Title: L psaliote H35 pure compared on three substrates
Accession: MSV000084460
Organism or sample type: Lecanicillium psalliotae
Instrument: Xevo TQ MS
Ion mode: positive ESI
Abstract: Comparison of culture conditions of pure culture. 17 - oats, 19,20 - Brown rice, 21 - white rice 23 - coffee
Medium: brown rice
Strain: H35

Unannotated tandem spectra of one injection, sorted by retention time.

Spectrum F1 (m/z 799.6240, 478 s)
234.2392 : 10,
519.2905 : 100,
520.3005 : 11,
521.3106 : 79,
522.3273 : 31,
523.3255 : 17

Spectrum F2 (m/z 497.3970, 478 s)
155.0721 : 1,
193.0514 : 1,
233.0825 : 1,
240.1522 : 1,
287.1045 : 1,
326.0855 : 1,
375.2006 : 1,
455.3358 : 1,
458.3406 : 2,
491.4390 : 1,
497.3958 : 100

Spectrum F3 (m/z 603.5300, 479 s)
125.0973 : 13,
161.1060 : 13,
161.1866 : 23,
201.1604 : 24,
209.1221 : 14,
218.0466 : 12,
257.1915 : 15,
264.1668 : 19,
272.1697 : 14,
275.2009 : 12,
277.2182 : 60,
281.1396 : 20,
293.2133 : 28,
306.2197 : 22,
310.3077 : 14,
313.2736 : 14,
321.2529 : 25,
326.2054 : 23,
349.1837 : 14,
546.4729 : 19,
551.3240 : 14,
561.3192 : 13,
563.3611 : 100,
564.3659 : 39,
564.3926 : 24,
565.0179 : 14,
586.4800 : 14,
587.4165 : 35

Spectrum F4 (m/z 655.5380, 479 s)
317.2109 : 100,
318.2170 : 19,
319.2226 : 18,
373.2195 : 32,
373.2431 : 33,
375.2560 : 21

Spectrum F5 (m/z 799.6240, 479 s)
310.1322 : 8,
519.2935 : 100,
520.2966 : 30,
521.3096 : 97,
522.3154 : 26

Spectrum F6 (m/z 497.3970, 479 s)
347.1807 : 1,
387.1877 : 1,
455.3114 : 1,
456.3357 : 1,
457.2863 : 1,
457.3077 : 2,
459.3095 : 1,
478.4121 : 1,
482.4770 : 1,
497.3953 : 100

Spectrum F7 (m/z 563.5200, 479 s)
73.0512 : 11,
124.1251 : 34,
133.0949 : 15,
135.1220 : 25,
146.0621 : 17,
173.0510 : 9,
173.1136 : 9,
175.1507 : 18,
179.0943 : 22,
204.1354 : 13,
220.1362 : 11,
240.2745 : 19,
252.2704 : 23,
253.2726 : 13,
264.2595 : 100,
264.2744 : 90,
265.2729 : 34,
281.3034 : 18,
282.2839 : 55,
309.3268 : 36,
310.3038 : 56,
324.2909 : 9,
441.7997 : 28,
521.3583 : 9,
523.3732 : 13,
535.5314 : 12,
536.5338 : 11,
546.5218 : 14

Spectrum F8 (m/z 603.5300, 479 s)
153.0851 : 14,
176.1526 : 24,
205.1226 : 15,
213.2087 : 12,
215.1759 : 11,
217.1554 : 23,
265.2440 : 13,
277.2093 : 13,
285.2556 : 20,
306.2791 : 29,
307.3171 : 15,
321.2369 : 69,
324.2850 : 24,
349.2434 : 21,
363.2178 : 31,
395.2226 : 14,
447.3546 : 18,
459.2723 : 9,
469.3633 : 11,
479.3123 : 9,
505.3239 : 10,
562.3561 : 12,
563.3638 : 100,
564.3631 : 60,
565.3245 : 28,
566.4186 : 25,
585.4351 : 10,
588.5225 : 12

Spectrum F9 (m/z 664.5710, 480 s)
351.2507 : 100,
352.2517 : 22

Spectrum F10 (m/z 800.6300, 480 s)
519.2901 : 100,
520.2935 : 35,
521.3033 : 76,
522.3088 : 17,
523.3222 : 12

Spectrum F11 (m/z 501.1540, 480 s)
102.1323 : 26,
149.0616 : 33,
235.1739 : 22,
245.8025 : 79,
254.2507 : 23,
318.2357 : 38,
373.1453 : 28,
459.2979 : 39,
459.3232 : 33,
459.3452 : 42,
461.3623 : 32,
463.2886 : 87,
463.3248 : 35,
475.3895 : 39,
485.2440 : 100,
485.2651 : 40,
486.2610 : 25

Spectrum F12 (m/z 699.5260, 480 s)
145.0987 : 27,
167.0907 : 34,
173.1465 : 15,
264.2392 : 14,
298.2687 : 18,
336.2700 : 14,
337.2549 : 22,
338.2758 : 26,
339.2915 : 15,
348.2827 : 56,
349.2708 : 14,
358.3370 : 18,
382.3079 : 21,
383.2515 : 13,
424.1143 : 15,
424.2650 : 13,
434.3780 : 32,
443.2261 : 19,
447.3436 : 16,
483.3750 : 29,
568.4986 : 17,
578.5870 : 22,
638.4754 : 27,
639.3418 : 22,
659.3418 : 100,
659.3856 : 33,
681.5633 : 18,
684.5938 : 18

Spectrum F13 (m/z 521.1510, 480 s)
111.0426 : 28,
127.1092 : 19,
147.1168 : 25,
160.0902 : 29,
181.0513 : 31,
191.0217 : 69,
209.1151 : 29,
211.1316 : 21,
221.0819 : 22,
233.0875 : 22,
276.1107 : 21,
325.0162 : 19,
337.2081 : 43,
351.1840 : 19,
361.3041 : 17,
377.2736 : 94,
393.1056 : 21,
397.1320 : 27,
438.1629 : 20,
438.1827 : 24,
439.1660 : 28,
475.1634 : 38,
479.3097 : 37,
480.3256 : 52,
481.2939 : 22,
483.3434 : 100,
487.4139 : 79,
519.3566 : 48

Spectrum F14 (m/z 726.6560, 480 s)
81.0707 : 7,
139.1144 : 2,
252.2634 : 2,
264.2684 : 100,
265.2747 : 19,
266.2872 : 2,
282.2734 : 11,
282.2889 : 11,
283.2851 : 3,
300.3006 : 3,
396.3124 : 3,
453.3654 : 3,
526.3191 : 5,
534.5262 : 14,
535.5334 : 11,
546.5239 : 53,
547.5067 : 5,
547.5328 : 11,
548.5303 : 49,
549.5427 : 11,
564.5352 : 11,
565.5364 : 5,
566.5320 : 3,
642.4665 : 5,
685.4206 : 8,
686.4059 : 8,
689.5128 : 3,
709.5065 : 4

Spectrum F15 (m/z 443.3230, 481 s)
93.0762 : 35,
99.0816 : 19,
108.0761 : 12,
123.1207 : 31,
165.0959 : 14,
170.0920 : 35,
175.1113 : 11,
177.1613 : 10,
187.0367 : 100,
187.1047 : 10,
187.1508 : 36,
191.1725 : 15,
201.1679 : 15,
205.1245 : 10,
211.1558 : 10,
227.1804 : 28,
232.1464 : 13,
251.1683 : 10,
254.1964 : 12,
257.2413 : 12,
388.2700 : 11,
403.2491 : 12,
404.3276 : 18,
409.3043 : 11,
410.3567 : 32,
425.3589 : 11,
427.3586 : 11,
428.3367 : 14

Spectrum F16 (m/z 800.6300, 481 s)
337.2766 : 9,
519.2933 : 100,
520.2817 : 7,
520.3051 : 18,
521.3010 : 78,
521.3229 : 21,
522.3124 : 22,
784.8916 : 9

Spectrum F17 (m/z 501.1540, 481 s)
67.0561 : 47,
121.1031 : 31,
149.1029 : 38,
243.2060 : 36,
291.1472 : 32,
305.2260 : 38,
310.0938 : 45,
326.2169 : 32,
353.2745 : 53,
356.2213 : 68,
373.1465 : 34,
373.2654 : 64,
374.1595 : 40,
417.2997 : 60,
445.2408 : 32,
460.3064 : 100,
460.3816 : 79,
461.2895 : 55,
461.3067 : 87,
461.3613 : 64,
462.3024 : 51,
463.3181 : 53,
470.3353 : 43,
473.1796 : 34,
485.2400 : 43,
485.2556 : 54,
499.3767 : 60

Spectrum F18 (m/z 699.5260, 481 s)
139.0041 : 17,
155.1582 : 20,
177.1628 : 18,
220.1193 : 28,
277.2098 : 25,
283.2739 : 15,
311.2883 : 20,
335.2177 : 68,
337.2725 : 48,
338.2788 : 38,
339.2922 : 31,
369.2275 : 25,
418.2557 : 31,
445.3125 : 20,
491.3671 : 17,
507.3741 : 45,
617.4972 : 24,
638.4498 : 15,
641.3868 : 34,
660.4315 : 14,
661.4469 : 19,
680.4871 : 15,
681.4354 : 24,
687.8973 : 44,
697.4005 : 16,
699.5232 : 100

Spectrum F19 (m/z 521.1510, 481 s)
121.1003 : 61,
128.0065 : 21,
152.0707 : 30,
167.1048 : 68,
183.1114 : 31,
184.0772 : 38,
209.0730 : 20,
246.0860 : 34,
257.1074 : 18,
260.2503 : 20,
264.1300 : 18,
264.2715 : 22,
279.2360 : 18,
333.1313 : 52,
367.0722 : 19,
378.2621 : 26,
397.1341 : 25,
439.1624 : 37,
440.1533 : 71,
441.1724 : 38,
442.1550 : 100,
479.3716 : 20,
480.2934 : 44,
480.3370 : 18,
482.3771 : 100,
483.3356 : 81,
493.4709 : 40,
519.3668 : 23

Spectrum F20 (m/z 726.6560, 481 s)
119.0893 : 2,
147.0375 : 2,
163.1957 : 5,
185.1338 : 2,
191.1814 : 3,
252.2684 : 10,
264.2498 : 14,
264.2699 : 100,
265.2679 : 24,
267.2745 : 6,
282.2673 : 9,
282.2838 : 4,
300.2783 : 4,
301.0689 : 3,
301.2952 : 2,
312.2822 : 4,
374.1901 : 3,
534.5286 : 14,
535.5299 : 6,
546.5256 : 43,
547.5237 : 34,
548.5261 : 4,
548.5496 : 5,
549.5486 : 5,
564.5453 : 7,
565.5444 : 6,
685.4283 : 3,
686.4323 : 2

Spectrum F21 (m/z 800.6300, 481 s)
240.1862 : 8,
336.2902 : 17,
441.3144 : 10,
445.3354 : 8,
471.3530 : 10,
497.3044 : 16,
505.3344 : 31,
515.3784 : 13,
519.2961 : 100,
520.3009 : 61,
521.3094 : 77,
522.3112 : 36,
523.3154 : 8,
525.3889 : 11,
533.3657 : 18,
615.5046 : 8,
637.4825 : 17,
667.5119 : 10

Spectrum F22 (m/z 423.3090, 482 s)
81.0698 : 4,
93.0637 : 4,
107.0883 : 7,
109.0999 : 7,
119.0800 : 4,
121.1029 : 4,
123.1192 : 4,
135.1160 : 8,
137.0957 : 6,
147.1188 : 6,
149.1346 : 5,
163.1494 : 5,
165.0913 : 100,
166.0955 : 18,
175.1111 : 4,
177.1626 : 4,
179.1061 : 4,
189.1638 : 7,
191.1776 : 5,
201.1672 : 4,
203.1069 : 5,
203.1790 : 8,
205.1217 : 14,
217.2033 : 4,
229.1545 : 5,
243.2113 : 4,
244.2128 : 3,
405.3447 : 4

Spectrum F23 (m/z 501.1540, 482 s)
102.1248 : 91,
127.0779 : 39,
149.1316 : 67,
159.1103 : 48,
179.1791 : 52,
183.1133 : 48,
228.1776 : 58,
240.0124 : 58,
331.2711 : 52,
399.2977 : 52,
445.3184 : 100,
447.2710 : 73,
459.3170 : 45,
461.3203 : 61,
461.3665 : 42,
461.9387 : 73,
463.3206 : 45,
473.1859 : 42,
486.2541 : 67,
487.2401 : 39,
487.3704 : 82,
499.3893 : 39

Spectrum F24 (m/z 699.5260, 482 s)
89.0586 : 8,
133.1035 : 7,
211.1633 : 6,
251.1832 : 6,
255.1117 : 33,
283.2653 : 100,
316.0744 : 7,
322.9715 : 14,
338.2787 : 17,
347.2576 : 7,
353.2665 : 9,
373.2369 : 6,
377.1941 : 6,
392.0932 : 7,
399.2580 : 11,
419.2744 : 7,
423.3083 : 5,
481.1770 : 35,
491.3841 : 6,
492.3741 : 6,
494.3882 : 8,
495.3811 : 5,
531.4102 : 8,
553.1806 : 7,
638.4968 : 5,
659.4022 : 6,
659.5084 : 6,
684.5328 : 14

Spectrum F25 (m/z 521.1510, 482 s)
81.0711 : 31,
93.0739 : 30,
145.1012 : 50,
154.0641 : 30,
157.1049 : 25,
184.0649 : 46,
201.1713 : 26,
217.1562 : 51,
246.0981 : 37,
252.0666 : 24,
293.1986 : 38,
305.1942 : 77,
305.3002 : 42,
325.0477 : 29,
326.2780 : 100,
337.1674 : 25,
337.2748 : 30,
339.2822 : 64,
359.2117 : 25,
382.1156 : 32,
397.1369 : 67,
399.1320 : 52,
438.1606 : 74,
442.1261 : 32,
479.3300 : 32,
480.3282 : 56,
483.3401 : 81,
507.4423 : 81

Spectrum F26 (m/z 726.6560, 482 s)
93.0699 : 3,
122.1032 : 4,
163.0377 : 4,
247.2468 : 4,
252.2681 : 16,
252.2822 : 2,
264.2700 : 100,
265.2704 : 14,
282.2619 : 2,
282.2800 : 3,
300.2906 : 3,
324.2854 : 5,
482.4016 : 3,
484.3557 : 2,
529.5372 : 5,
534.5006 : 13,
534.5270 : 6,
535.5145 : 2,
535.5406 : 3,
546.5237 : 48,
547.5282 : 17,
548.5410 : 23,
549.5491 : 4,
550.5419 : 2,
564.5158 : 2,
564.5327 : 8,
565.5453 : 5,
674.4665 : 2

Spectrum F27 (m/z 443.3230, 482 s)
83.0178 : 17,
119.0856 : 20,
121.1068 : 14,
131.0887 : 17,
137.1360 : 34,
147.1196 : 16,
178.1707 : 20,
181.0927 : 24,
187.0249 : 52,
187.0374 : 28,
193.1692 : 10,
194.0586 : 12,
212.1723 : 100,
212.2135 : 10,
229.1591 : 30,
257.2262 : 22,
281.2860 : 18,
316.7926 : 17,
344.9837 : 13,
372.2715 : 10,
383.3590 : 11,
403.3523 : 13,
424.3660 : 10,
427.3346 : 17,
430.0952 : 37

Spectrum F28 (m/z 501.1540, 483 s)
102.1342 : 22,
151.0744 : 19,
173.1374 : 32,
189.0822 : 44,
221.1619 : 27,
254.9059 : 27,
258.7757 : 23,
268.0769 : 19,
281.0517 : 19,
287.2275 : 17,
288.2587 : 29,
335.2661 : 17,
340.2876 : 28,
341.2905 : 31,
347.3068 : 26,
349.3105 : 23,
364.3089 : 100,
375.2991 : 40,
385.3281 : 36,
404.2350 : 19,
461.3010 : 65,
462.3494 : 32,
484.3545 : 24,
484.4216 : 68

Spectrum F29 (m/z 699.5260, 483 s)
73.0644 : 9,
83.0853 : 36,
135.1153 : 9,
153.0482 : 8,
201.1221 : 7,
227.1319 : 16,
233.1573 : 14,
283.2609 : 100,
284.2598 : 81,
284.2768 : 35,
289.0577 : 7,
289.1850 : 7,
293.2522 : 9,
311.1098 : 9,
380.2627 : 11,
403.2829 : 12,
527.3569 : 13,
562.4916 : 22,
571.4749 : 8,
573.3876 : 7,
639.4733 : 21,
640.3627 : 14,
659.4109 : 7,
660.6351 : 21,
661.4178 : 8,
666.4173 : 7,
697.4575 : 8,
697.4838 : 7

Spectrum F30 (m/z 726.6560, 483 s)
155.1084 : 3,
199.1322 : 5,
227.1333 : 6,
252.2666 : 11,
253.2629 : 3,
253.2801 : 3,
264.2690 : 100,
265.2585 : 5,
265.2740 : 17,
282.2755 : 6,
282.2885 : 3,
283.2877 : 3,
300.2910 : 5,
324.2717 : 3,
453.2526 : 3,
483.3674 : 3,
521.3818 : 4,
534.5271 : 8,
535.5212 : 4,
546.5269 : 62,
547.5272 : 21,
548.5341 : 15,
549.5435 : 13,
550.5420 : 3,
564.5241 : 5,
564.5443 : 10,
565.5393 : 4,
626.4133 : 4

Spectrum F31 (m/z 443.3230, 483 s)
97.1048 : 38,
107.0824 : 38,
119.0879 : 63,
144.0864 : 33,
148.1252 : 38,
159.0755 : 36,
159.1233 : 46,
184.0783 : 42,
187.0412 : 100,
201.1528 : 42,
201.1638 : 81,
244.0474 : 52,
247.1607 : 44,
274.8107 : 56,
277.1746 : 50,
307.3052 : 62,
326.2870 : 40,
328.3114 : 38,
333.1540 : 29,
333.2474 : 40,
341.0215 : 58,
342.0240 : 40,
345.1275 : 37,
360.2646 : 37,
375.2366 : 58,
383.3643 : 48,
397.2941 : 29,
401.3545 : 69

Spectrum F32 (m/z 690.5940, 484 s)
353.2661 : 100,
354.2683 : 22,
409.2936 : 49,
410.2961 : 16

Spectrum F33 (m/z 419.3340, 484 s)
111.0439 : 4,
121.1026 : 1,
125.0614 : 6,
137.1358 : 2,
141.0559 : 8,
147.1170 : 3,
153.0543 : 100,
154.0605 : 6,
156.9820 : 2,
159.1156 : 1,
161.1296 : 2,
165.0928 : 4,
203.1817 : 2,
211.1541 : 2,
213.1666 : 2,
215.1755 : 2,
223.1542 : 2,
229.1924 : 2,
257.1916 : 2,
257.2192 : 2,
263.1415 : 2,
271.2029 : 1,
281.2356 : 2,
283.2308 : 2,
291.1650 : 2,
293.2205 : 2,
377.3123 : 1,
405.3571 : 4

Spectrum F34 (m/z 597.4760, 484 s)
130.8994 : 7,
161.1268 : 4,
231.2103 : 3,
265.2483 : 3,
271.1980 : 3,
271.2447 : 3,
303.2299 : 6,
315.2279 : 4,
317.2089 : 100,
317.2516 : 4,
317.3294 : 3,
318.2049 : 6,
318.2241 : 5,
319.2242 : 4,
320.2196 : 4,
431.3858 : 3,
475.3342 : 3,
497.3542 : 5,
523.4526 : 4,
543.2811 : 4,
543.4852 : 3,
547.7132 : 3,
555.2566 : 6,
557.3459 : 4,
577.4310 : 7,
579.4496 : 6,
595.4025 : 5,
595.4457 : 15

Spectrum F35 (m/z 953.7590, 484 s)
121.1069 : 24,
161.1340 : 9,
163.1056 : 9,
245.2218 : 9,
351.2309 : 23,
653.3449 : 8,
673.3749 : 17,
673.3994 : 8,
683.3633 : 100,
684.3344 : 9,
695.5331 : 8,
791.5583 : 21,
791.5827 : 14,
951.7506 : 29,
953.7520 : 14

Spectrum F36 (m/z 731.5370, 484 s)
73.0310 : 13,
81.0705 : 23,
86.0950 : 15,
109.0692 : 15,
111.0873 : 41,
129.0739 : 17,
131.0881 : 13,
249.1109 : 100,
289.1719 : 38,
363.1689 : 16,
457.3304 : 21,
475.2329 : 69,
476.2172 : 17,
491.2560 : 25,
491.3300 : 15,
505.3566 : 17,
506.3536 : 19,
521.4207 : 19,
532.3279 : 17,
543.3613 : 96,
544.3723 : 42,
548.5314 : 30,
589.4545 : 51,
617.5206 : 14,
666.4913 : 16,
697.4666 : 23,
712.7086 : 17,
718.1168 : 14

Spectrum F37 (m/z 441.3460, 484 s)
73.0289 : 35,
95.0828 : 33,
109.0998 : 30,
137.0592 : 26,
145.1041 : 37,
147.1147 : 64,
149.1317 : 100,
159.1146 : 61,
166.0903 : 35,
185.1418 : 32,
198.1397 : 28,
217.1172 : 29,
231.1701 : 74,
257.1940 : 57,
257.2218 : 32,
260.2536 : 35,
283.2470 : 52,
287.2018 : 33,
301.2175 : 37,
305.2271 : 27,
323.2651 : 36,
331.2556 : 27,
368.8328 : 28,
387.2004 : 26,
399.3428 : 30,
423.3611 : 90,
425.3905 : 34,
428.2605 : 28

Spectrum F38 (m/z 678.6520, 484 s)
95.0862 : 5,
125.0977 : 4,
182.1884 : 6,
250.2558 : 11,
262.2516 : 23,
262.2695 : 5,
263.2383 : 5,
280.2641 : 34,
379.3386 : 8,
395.2504 : 6,
422.3647 : 21,
521.4435 : 4,
567.3206 : 20,
623.3259 : 4,
623.3873 : 19,
624.3965 : 9,
624.5679 : 7,
625.5759 : 4,
638.4727 : 6,
641.4279 : 5,
642.5831 : 21,
643.5952 : 7,
644.5897 : 4,
660.5934 : 100,
661.5721 : 14,
661.6053 : 25,
662.6120 : 5,
663.6002 : 4

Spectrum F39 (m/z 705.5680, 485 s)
93.0691 : 32,
133.1066 : 48,
176.0871 : 40,
203.1908 : 31,
227.1152 : 22,
227.2110 : 41,
311.1548 : 28,
333.2139 : 30,
351.2538 : 23,
354.1808 : 23,
365.1112 : 23,
365.2233 : 41,
395.2687 : 26,
401.2182 : 91,
403.2273 : 36,
427.2405 : 21,
461.3556 : 27,
466.3062 : 40,
535.3964 : 47,
551.3223 : 26,
561.3593 : 33,
647.4373 : 24,
665.3644 : 41,
665.4639 : 24,
669.5081 : 30,
687.4336 : 45,
688.4562 : 34,
705.5743 : 100

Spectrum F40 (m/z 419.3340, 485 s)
81.0726 : 1,
95.0863 : 3,
109.1047 : 1,
125.0550 : 5,
125.0653 : 5,
141.0544 : 9,
142.0611 : 2,
147.1187 : 1,
153.0549 : 100,
153.1400 : 1,
154.0567 : 10,
161.1316 : 1,
165.0957 : 1,
167.0787 : 1,
171.1120 : 1,
198.1431 : 1,
199.1560 : 1,
213.1657 : 2,
255.2109 : 2,
323.2639 : 1,
349.2996 : 1,
401.3338 : 1,
401.3557 : 1,
403.2966 : 1,
405.3618 : 2

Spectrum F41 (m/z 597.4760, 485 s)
67.0540 : 3,
91.0475 : 4,
94.0699 : 3,
119.0850 : 5,
145.0963 : 4,
241.2011 : 11,
245.2275 : 13,
261.2268 : 10,
265.2551 : 4,
289.1313 : 4,
317.2132 : 100,
317.2476 : 6,
318.2057 : 7,
318.2216 : 5,
319.2173 : 5,
321.0606 : 5,
371.2331 : 5,
461.2959 : 4,
481.6833 : 4,
497.3460 : 5,
523.4208 : 3,
538.3093 : 5,
543.4814 : 6,
555.4114 : 8,
579.3969 : 4,
581.4103 : 5,
586.9174 : 11,
595.4358 : 25

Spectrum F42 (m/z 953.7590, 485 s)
145.0985 : 27,
212.1584 : 45,
233.1628 : 36,
260.2088 : 36,
273.1991 : 100,
327.2929 : 33,
334.3311 : 59,
389.3458 : 29,
399.2301 : 29,
473.3421 : 38,
491.4110 : 38,
616.9836 : 74,
626.4532 : 72,
639.4171 : 40,
673.3792 : 84,
674.3774 : 31,
683.3179 : 38,
683.3671 : 52,
684.3522 : 28,
684.3757 : 54,
685.3474 : 41,
749.4330 : 29,
766.4312 : 28,
767.5375 : 78,
885.6373 : 38,
907.5675 : 36

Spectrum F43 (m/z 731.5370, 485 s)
95.0512 : 44,
124.0454 : 18,
131.0815 : 39,
155.0724 : 19,
161.1346 : 18,
173.0747 : 47,
184.0756 : 22,
291.2067 : 22,
296.1205 : 24,
301.0710 : 61,
306.2233 : 43,
309.2761 : 33,
341.3108 : 21,
374.2184 : 16,
395.2016 : 19,
448.2931 : 22,
475.2342 : 19,
491.3635 : 24,
506.3438 : 23,
509.3859 : 20,
543.3453 : 100,
560.3683 : 20,
589.3808 : 20,
620.2185 : 20,
680.5137 : 17,
680.6135 : 56,
713.4769 : 18,
716.6847 : 20

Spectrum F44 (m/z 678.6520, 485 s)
83.0515 : 5,
123.0886 : 5,
149.1339 : 6,
153.0845 : 8,
262.2435 : 11,
262.2612 : 12,
269.1339 : 5,
280.2652 : 21,
281.2680 : 5,
298.2730 : 10,
314.7855 : 13,
404.3593 : 5,
477.3868 : 7,
511.2601 : 15,
546.9291 : 8,
567.3224 : 23,
568.3353 : 8,
593.6057 : 6,
623.3903 : 29,
624.3951 : 26,
624.5720 : 6,
625.6111 : 7,
641.4285 : 5,
643.5779 : 16,
660.5874 : 100,
661.5938 : 34,
661.6331 : 8,
662.6359 : 5

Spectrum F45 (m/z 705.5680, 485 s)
121.0690 : 50,
133.0982 : 46,
135.0502 : 38,
161.0897 : 53,
181.0213 : 53,
295.1224 : 28,
313.1719 : 28,
357.0772 : 29,
365.2287 : 57,
423.2387 : 38,
442.3440 : 41,
447.2285 : 29,
530.4028 : 31,
531.3727 : 31,
558.3622 : 31,
603.3157 : 41,
608.5610 : 100,
627.4479 : 47,
631.4806 : 31,
659.4842 : 29,
665.4492 : 42,
665.4778 : 29,
666.5746 : 53,
670.6235 : 37,
672.4748 : 62,
690.5438 : 38,
693.8441 : 97,
705.5626 : 76

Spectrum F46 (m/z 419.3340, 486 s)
99.0457 : 3,
119.0836 : 1,
125.0607 : 7,
141.0536 : 7,
147.1112 : 1,
153.0546 : 100,
153.1315 : 1,
154.0589 : 13,
155.0620 : 1,
175.1511 : 1,
177.1571 : 2,
201.1643 : 1,
205.1178 : 1,
213.1656 : 3,
225.1678 : 4,
233.1871 : 1,
261.2363 : 1,
262.1342 : 1,
281.2263 : 1,
339.2556 : 1,
363.2962 : 1,
405.3598 : 2

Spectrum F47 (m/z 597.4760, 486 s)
133.1116 : 40,
149.1355 : 8,
173.1311 : 12,
191.1428 : 8,
199.1405 : 10,
241.1879 : 11,
255.2129 : 11,
287.1665 : 9,
295.3188 : 8,
299.2024 : 9,
317.2069 : 100,
317.3081 : 8,
318.2104 : 41,
318.2343 : 10,
319.2338 : 41,
320.2324 : 14,
339.2895 : 17,
369.2035 : 8,
383.2711 : 11,
437.3771 : 11,
441.2621 : 13,
471.3034 : 8,
487.3626 : 8,
498.3501 : 8,
543.3508 : 9,
553.3864 : 33,
559.2798 : 9,
582.4877 : 9

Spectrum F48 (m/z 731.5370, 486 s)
102.1295 : 46,
135.1111 : 46,
149.0213 : 50,
193.1261 : 57,
243.1776 : 46,
309.1838 : 32,
327.0923 : 29,
385.1805 : 32,
397.2131 : 37,
400.9694 : 27,
426.2343 : 70,
437.1790 : 29,
451.2807 : 50,
454.2087 : 32,
498.4716 : 36,
506.3230 : 29,
511.4020 : 30,
525.1995 : 37,
573.4707 : 29,
590.4951 : 27,
631.2930 : 32,
671.5015 : 29,
672.4490 : 32,
683.5461 : 43,
686.3527 : 27,
716.4387 : 29,
729.5729 : 36,
731.5374 : 100

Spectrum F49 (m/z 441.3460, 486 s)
81.0722 : 9,
92.0518 : 8,
106.0756 : 8,
109.1022 : 8,
119.0830 : 7,
121.1028 : 11,
131.0849 : 12,
149.1361 : 10,
173.1292 : 9,
177.0955 : 14,
177.1173 : 8,
177.1304 : 7,
202.1730 : 11,
211.1472 : 11,
215.1784 : 10,
217.1270 : 8,
217.1981 : 7,
231.1706 : 7,
239.1741 : 11,
307.2997 : 8,
309.2647 : 13,
410.2723 : 11,
411.3091 : 13,
423.3529 : 9,
423.3745 : 12,
424.3573 : 8,
427.3633 : 13,
441.3487 : 100

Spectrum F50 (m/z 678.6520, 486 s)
121.1044 : 7,
133.1032 : 6,
147.1143 : 11,
262.2538 : 20,
263.2296 : 9,
280.2621 : 40,
311.2887 : 11,
315.2148 : 17,
399.1885 : 8,
409.2271 : 8,
483.2751 : 14,
493.4608 : 14,
511.2642 : 15,
512.3373 : 6,
567.3196 : 42,
568.3333 : 13,
569.3305 : 10,
623.3848 : 48,
624.3718 : 7,
635.4385 : 8,
642.5643 : 20,
643.5945 : 10,
660.5881 : 100,
661.5851 : 20,
661.6112 : 16,
662.5948 : 6,
664.6216 : 6,
666.3034 : 12

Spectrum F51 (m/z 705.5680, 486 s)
124.0400 : 25,
227.1998 : 100,
246.1105 : 18,
247.1278 : 14,
292.2936 : 37,
311.1688 : 15,
311.1996 : 15,
334.3037 : 30,
344.2365 : 31,
362.2503 : 14,
379.1852 : 15,
401.2060 : 17,
407.2589 : 34,
443.2989 : 15,
537.4861 : 25,
573.1663 : 17,
579.2312 : 26,
587.3761 : 33,
613.4079 : 17,
645.4708 : 15,
665.4633 : 52,
673.4287 : 22,
688.6203 : 19,
689.5961 : 29,
690.4355 : 21,
703.4372 : 15,
703.4873 : 63,
703.7281 : 14
